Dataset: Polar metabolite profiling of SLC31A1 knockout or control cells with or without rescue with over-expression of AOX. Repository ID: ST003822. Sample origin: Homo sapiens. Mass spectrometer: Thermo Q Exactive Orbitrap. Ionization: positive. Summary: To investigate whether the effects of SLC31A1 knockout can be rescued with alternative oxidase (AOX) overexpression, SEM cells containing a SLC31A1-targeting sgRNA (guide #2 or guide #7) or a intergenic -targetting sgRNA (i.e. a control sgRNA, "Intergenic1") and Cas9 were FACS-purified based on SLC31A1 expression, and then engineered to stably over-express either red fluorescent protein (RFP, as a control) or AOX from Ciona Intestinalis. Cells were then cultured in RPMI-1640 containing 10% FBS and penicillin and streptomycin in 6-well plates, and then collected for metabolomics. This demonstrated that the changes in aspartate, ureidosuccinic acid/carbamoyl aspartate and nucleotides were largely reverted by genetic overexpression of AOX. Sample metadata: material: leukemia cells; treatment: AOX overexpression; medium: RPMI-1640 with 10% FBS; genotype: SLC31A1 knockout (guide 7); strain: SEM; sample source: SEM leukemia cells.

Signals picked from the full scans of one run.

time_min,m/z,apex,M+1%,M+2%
10.71,172.108,5.8e4,-,-
10.71,494.127,4.8e4,-,-
10.74,128.034,3.5e5,-,-
10.74,141.018,2.7e5,-,-
10.74,363.092,2.0e5,-,-
10.74,589.043,1.5e5,-,-
10.74,365.105,1.4e5,-,-
10.74,376.134,8.7e4,-,-
10.74,465.145,8.3e4,-,-
10.74,365.057,7.2e4,-,-
10.74,506.113,4.8e4,-,-
10.74,152.071,4.0e4,-,-
10.76,317.060,1.8e5,-,-
10.76,231.050,1.1e5,-,-
10.76,155.034,1.0e5,-,-
10.76,391.043,7.4e4,-,-
10.76,464.101,6.1e4,-,-
10.76,358.133,5.1e4,-,-
10.76,351.031,4.8e4,-,-
10.76,403.037,4.6e4,-,-
10.76,162.055,4.1e4,-,-
10.76,202.180,3.6e4,-,-
10.79,155.082,2.1e5,-,-
10.79,381.082,1.6e5,-,-
10.79,570.997,1.6e5,30,-
10.79,737.991,1.1e5,-,-
10.79,567.060,7.5e4,-,-
10.79,180.050,7.1e4,-,-
10.79,387.033,5.6e4,-,-
10.79,309.092,5.3e4,-,-
10.79,480.133,4.6e4,-,-
10.79,286.076,3.8e4,-,-
10.81,589.008,4.9e4,-,-
10.81,308.089,4.3e4,-,-
10.84,426.990,4.2e5,-,-
10.84,529.970,1.8e5,30,-
10.84,97.028,1.7e5,-,-
10.84,468.004,8.7e4,-,-
10.84,97.027,8.0e4,-,-
10.84,809.006,7.6e4,-,-
